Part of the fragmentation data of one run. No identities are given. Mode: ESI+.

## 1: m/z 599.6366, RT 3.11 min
#m/z|Intensity [%]
136.062|100
152.057|96
216.088|43
112.050|19
161.061|13
137.064|10
135.030|10
153.057|9
81.033|8
305.055|7

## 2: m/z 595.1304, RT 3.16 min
#m/z|Intensity [%]
152.056|100
136.062|45
216.089|19
81.033|8
153.060|8
112.050|6
137.065|6
161.061|6
305.053|5
135.030|4

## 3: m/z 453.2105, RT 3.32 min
#m/z|Intensity [%]
120.080|100
177.102|76
255.146|33
343.208|28
205.098|15
175.118|14
178.106|11
288.084|10
121.084|9
272.172|8

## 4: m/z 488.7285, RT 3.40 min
#m/z|Intensity [%]
120.081|100
255.146|27
343.210|23
177.103|14
175.120|13
121.084|10
458.236|10
288.085|8
272.173|7
276.134|7

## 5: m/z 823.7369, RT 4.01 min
#m/z|Intensity [%]
217.119|100
218.122|14
256.167|13
326.172|11
169.134|10
136.075|10
385.210|9
229.119|9
425.241|6
157.098|5

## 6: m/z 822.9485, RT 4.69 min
#m/z|Intensity [%]
242.152|100
86.096|59
456.247|46
313.224|42
214.156|32
360.157|31
341.219|29
618.345|25
595.329|25
595.837|21

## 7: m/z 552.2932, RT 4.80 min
#m/z|Intensity [%]
184.074|100
552.294|33
104.106|26
534.284|13
377.232|11
185.076|7
86.095|5
105.110|3
277.181|3
258.111|3

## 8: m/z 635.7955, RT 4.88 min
#m/z|Intensity [%]
247.112|100
120.081|28
360.163|23
248.115|23
86.098|14
217.136|14
258.108|13
235.111|11
263.102|10
121.084|10

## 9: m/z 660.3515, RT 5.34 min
#m/z|Intensity [%]
335.258|100
367.231|50
513.300|45
410.273|26
336.260|25
317.250|23
475.278|20
514.306|16
544.271|15
162.022|14

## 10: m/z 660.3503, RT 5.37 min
#m/z|Intensity [%]
544.269|100
335.259|90
513.300|43
545.274|35
367.231|27
336.261|20
410.273|18
317.250|18
233.062|15
546.272|11

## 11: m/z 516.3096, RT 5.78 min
#m/z|Intensity [%]
184.074|100
399.327|32
417.336|24
381.315|9
382.319|8
400.328|7
199.151|7
418.336|6
185.076|5
189.165|5

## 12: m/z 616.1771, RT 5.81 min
#m/z|Intensity [%]
616.178|100
557.165|28
558.164|16
540.013|7
559.265|7
614.180|6
477.988|4
555.183|4
415.976|4
498.152|3

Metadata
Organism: Kyphosus vaigiensis
MS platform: maXis
Study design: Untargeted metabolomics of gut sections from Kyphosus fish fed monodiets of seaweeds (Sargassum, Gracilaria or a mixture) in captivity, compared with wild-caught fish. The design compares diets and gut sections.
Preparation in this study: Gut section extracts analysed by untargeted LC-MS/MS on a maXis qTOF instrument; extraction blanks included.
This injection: setting: wild-caught; treatment: wild diet; material: pyloric caeca
Title: Kyphosid gut samples from Kona monodiet trials Feb 2020
